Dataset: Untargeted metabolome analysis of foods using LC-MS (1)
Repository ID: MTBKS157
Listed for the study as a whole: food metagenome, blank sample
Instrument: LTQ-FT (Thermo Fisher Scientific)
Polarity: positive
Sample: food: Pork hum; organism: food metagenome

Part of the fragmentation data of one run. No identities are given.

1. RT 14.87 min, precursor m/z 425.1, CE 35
strong (>30%): 367.2
weak (<5%): 389.2

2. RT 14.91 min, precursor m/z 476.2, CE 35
strong (>30%): 183.0
medium (5-30%): 164.9 344.5 345.1
weak (<5%): 147.0

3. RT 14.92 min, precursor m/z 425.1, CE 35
strong (>30%): 367.2
weak (<5%): 389.3

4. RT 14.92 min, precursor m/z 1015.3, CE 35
strong (>30%): 671.5 691.3 833.4 853.3
medium (5-30%): 509.3 529.2 670.8 692.7 834.3
weak (<5%): 377.9

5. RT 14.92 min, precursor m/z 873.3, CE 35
strong (>30%): 727.1 774.9

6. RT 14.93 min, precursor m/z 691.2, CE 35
strong (>30%): 509.4 529.3
medium (5-30%): 367.3 368.4 530.3
weak (<5%): 347.2 510.2 518.6 571.4

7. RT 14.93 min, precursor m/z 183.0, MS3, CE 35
strong (>30%): 147.0 164.9
medium (5-30%): 106.3 129.2

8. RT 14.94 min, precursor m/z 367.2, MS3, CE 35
strong (>30%): 205.1
weak (<5%): 349.3

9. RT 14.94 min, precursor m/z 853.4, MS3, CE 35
strong (>30%): 367.3 509.4 529.4 671.4 691.4
medium (5-30%): 510.3 692.5
weak (<5%): 555.1

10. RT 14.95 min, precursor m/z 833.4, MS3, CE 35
strong (>30%): 509.3 671.4
medium (5-30%): 672.5
weak (<5%): 393.2 815.4

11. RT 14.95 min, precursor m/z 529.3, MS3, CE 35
strong (>30%): 347.1 367.2
medium (5-30%): 205.2 368.4

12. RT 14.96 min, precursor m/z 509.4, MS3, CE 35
strong (>30%): 347.2
medium (5-30%): 203.0 281.9 348.1 491.3
weak (<5%): 329.0

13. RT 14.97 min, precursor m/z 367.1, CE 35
strong (>30%): 205.0

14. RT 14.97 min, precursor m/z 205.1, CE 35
strong (>30%): 177.0 187.1
medium (5-30%): 129.9 146.2 184.6

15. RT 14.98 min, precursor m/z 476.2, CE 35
strong (>30%): 183.0 344.8
medium (5-30%): 146.9 164.9

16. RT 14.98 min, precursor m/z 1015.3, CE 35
strong (>30%): 671.3 691.4 833.4 853.4
medium (5-30%): 347.3 509.3 529.2 854.1
weak (<5%): 834.4

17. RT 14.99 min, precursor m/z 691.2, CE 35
strong (>30%): 509.3 529.3
medium (5-30%): 347.2 367.3 510.3 530.4
weak (<5%): 368.1 645.1

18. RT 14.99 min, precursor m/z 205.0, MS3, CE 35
strong (>30%): 77.0

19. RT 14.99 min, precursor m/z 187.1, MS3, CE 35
strong (>30%): 168.8

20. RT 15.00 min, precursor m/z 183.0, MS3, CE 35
strong (>30%): 129.0 146.9 164.9

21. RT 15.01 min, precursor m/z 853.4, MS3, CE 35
strong (>30%): 691.4
medium (5-30%): 347.3 509.0 510.1 529.4 671.2 689.3

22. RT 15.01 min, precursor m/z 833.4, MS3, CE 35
strong (>30%): 509.2 671.4
medium (5-30%): 672.4

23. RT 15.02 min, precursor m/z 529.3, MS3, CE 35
strong (>30%): 367.1
medium (5-30%): 205.0 347.0 368.3

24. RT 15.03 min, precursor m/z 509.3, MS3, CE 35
strong (>30%): 347.2
medium (5-30%): 150.2 348.3 365.3 437.5

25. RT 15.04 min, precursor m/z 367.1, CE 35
strong (>30%): 205.1

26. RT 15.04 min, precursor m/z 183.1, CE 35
strong (>30%): 146.9 165.0
medium (5-30%): 128.9

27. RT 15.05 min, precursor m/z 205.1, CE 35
strong (>30%): 177.0 187.1
medium (5-30%): 157.6 159.2 188.1
weak (<5%): 71.8 145.1

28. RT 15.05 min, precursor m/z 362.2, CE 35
strong (>30%): 344.8
medium (5-30%): 183.0 199.9 227.3 228.8 272.7 281.0 344.0
weak (<5%): 281.7

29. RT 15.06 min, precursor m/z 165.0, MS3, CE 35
strong (>30%): 146.9
medium (5-30%): 128.9
weak (<5%): 110.7

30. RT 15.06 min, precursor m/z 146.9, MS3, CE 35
strong (>30%): 68.9 128.8
medium (5-30%): 83.0 111.1
weak (<5%): 108.3

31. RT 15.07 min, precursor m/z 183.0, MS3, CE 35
strong (>30%): 146.9 164.8
medium (5-30%): 128.9 137.4
weak (<5%): 165.4

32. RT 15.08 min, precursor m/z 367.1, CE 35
strong (>30%): 205.1

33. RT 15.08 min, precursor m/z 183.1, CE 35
strong (>30%): 146.9 165.0
medium (5-30%): 128.9

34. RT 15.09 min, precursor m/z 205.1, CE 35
strong (>30%): 177.1 187.1
medium (5-30%): 151.2

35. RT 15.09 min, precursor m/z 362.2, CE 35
strong (>30%): 229.3 274.4 344.8
medium (5-30%): 169.8 183.2 184.9 199.8 201.2 215.4 228.2 264.2 316.0 320.8 353.3
weak (<5%): 251.4 273.0

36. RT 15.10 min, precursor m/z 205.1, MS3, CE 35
strong (>30%): 87.2

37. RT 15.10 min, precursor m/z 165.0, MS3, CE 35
strong (>30%): 128.9 146.9

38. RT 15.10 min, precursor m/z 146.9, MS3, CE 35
strong (>30%): 68.9
medium (5-30%): 129.0
weak (<5%): 111.0 117.0 142.7

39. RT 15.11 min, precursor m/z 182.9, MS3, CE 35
strong (>30%): 165.1

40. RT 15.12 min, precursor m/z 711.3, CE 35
strong (>30%): 367.2
medium (5-30%): 539.5 596.5 693.3
weak (<5%): 323.2

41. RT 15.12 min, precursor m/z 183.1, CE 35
strong (>30%): 146.9 164.9
medium (5-30%): 129.0

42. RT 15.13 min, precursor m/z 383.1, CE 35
strong (>30%): 205.2 225.2 323.2 347.1
medium (5-30%): 182.8 201.0 213.2 242.8 254.5 265.0 269.0 291.8 292.6 293.2 302.2 329.4 335.1 365.3

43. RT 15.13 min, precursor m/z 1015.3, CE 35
strong (>30%): 691.5 833.4 853.3
medium (5-30%): 509.4 529.3 671.3 824.4
weak (<5%): 367.3 530.3 672.3 832.8

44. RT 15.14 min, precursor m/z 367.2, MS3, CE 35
strong (>30%): 205.1
medium (5-30%): 155.5
weak (<5%): 294.9

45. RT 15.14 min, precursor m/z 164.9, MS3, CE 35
strong (>30%): 146.9
medium (5-30%): 129.0

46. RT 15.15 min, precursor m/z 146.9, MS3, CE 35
strong (>30%): 68.9
medium (5-30%): 102.9 111.0 128.9

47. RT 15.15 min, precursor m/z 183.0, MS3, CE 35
strong (>30%): 147.0 165.1

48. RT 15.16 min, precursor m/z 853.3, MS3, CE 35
strong (>30%): 671.4 691.4
medium (5-30%): 347.2 509.3 529.3
weak (<5%): 367.0

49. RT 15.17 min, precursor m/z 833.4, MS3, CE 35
strong (>30%): 671.2
medium (5-30%): 509.0 672.5

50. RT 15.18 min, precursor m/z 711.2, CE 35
strong (>30%): 367.2
weak (<5%): 660.1 702.3

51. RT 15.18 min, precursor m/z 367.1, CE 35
strong (>30%): 205.0 206.1
weak (<5%): 192.0

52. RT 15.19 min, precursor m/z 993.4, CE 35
strong (>30%): 649.0 698.9 844.8 921.1 940.4 975.0
medium (5-30%): 318.9 529.5 551.1 732.9 861.0 873.4 938.5

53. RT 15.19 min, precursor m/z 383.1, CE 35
strong (>30%): 205.1 221.1 291.6 293.0 321.0 323.2 347.0 365.2
medium (5-30%): 225.0 231.5 242.7 255.0 266.8 278.3 278.9 335.2 336.0 344.7

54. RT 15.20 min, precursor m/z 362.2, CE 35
strong (>30%): 344.8
medium (5-30%): 183.1 228.9 329.5
weak (<5%): 186.1 243.3 245.1

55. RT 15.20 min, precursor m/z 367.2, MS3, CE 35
strong (>30%): 205.2

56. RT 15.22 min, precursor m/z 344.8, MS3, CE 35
strong (>30%): 132.3 326.4

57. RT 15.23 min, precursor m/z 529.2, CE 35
strong (>30%): 347.2 367.2
medium (5-30%): 205.1
weak (<5%): 366.5 368.3

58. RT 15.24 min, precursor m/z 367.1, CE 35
strong (>30%): 205.0 206.1
weak (<5%): 207.1 350.2

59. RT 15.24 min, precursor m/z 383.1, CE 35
strong (>30%): 205.1 292.9 323.1
medium (5-30%): 199.0 210.9 213.5 228.9 242.9 268.5 269.1 291.6 303.2 321.1 335.2 336.8 346.9 364.3 365.2

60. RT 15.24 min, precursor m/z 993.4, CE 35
strong (>30%): 624.4 794.9 936.4 956.8
medium (5-30%): 468.9 634.1
